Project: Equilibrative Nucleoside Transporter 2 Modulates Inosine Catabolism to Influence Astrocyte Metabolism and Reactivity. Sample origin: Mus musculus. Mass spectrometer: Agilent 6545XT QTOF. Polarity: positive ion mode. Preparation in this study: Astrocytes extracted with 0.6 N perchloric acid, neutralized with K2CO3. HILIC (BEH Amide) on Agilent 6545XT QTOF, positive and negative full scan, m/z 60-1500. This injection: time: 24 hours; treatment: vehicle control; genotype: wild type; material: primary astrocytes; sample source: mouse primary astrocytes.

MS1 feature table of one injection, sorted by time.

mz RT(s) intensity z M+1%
189.086 192 3.2e2 - -
330.231 192 3.0e2 - -
421.328 192 3.0e2 - -
103.955 192 1.5e3 - -
335.105 192 1.3e3 - -
97.065 192 9.6e2 - -
103.086 192 8.0e2 - -
147.077 192 3.9e2 - -
101.070 192 3.8e2 - -
136.062 192 3.2e2 - -
204.132 193 6.4e2 - -
149.023 193 3.7e2 - -
113.115 193 8.1e2 - -
143.154 193 4.9e2 - -
127.074 193 3.8e2 - -
141.091 193 2.9e2 - -
130.142 194 1.4e3 - -
194.116 194 1.1e3 - -
83.911 194 1.1e3 - -
187.108 194 9.1e2 - -
225.131 194 7.1e2 - -
201.102 194 5.5e2 - -
114.066 194 5.1e2 - -
75.092 194 4.9e2 - -
198.196 194 1.2e3 - -
125.107 194 1.2e3 - -
169.085 194 4.9e2 - -
167.107 194 4.5e2 - -
90.110 194 3.9e2 - -
262.981 195 6.4e2 - -
99.044 195 5.5e2 - -
223.977 195 5.4e2 - -
177.094 195 5.2e2 - -
91.054 195 3.7e2 - -
119.089 195 3.0e2 - -
90.935 195 2.9e2 - -
268.090 195 8.7e2 - -
82.065 195 7.1e2 - -
236.148 195 6.9e2 - -
105.953 195 6.4e2 - -
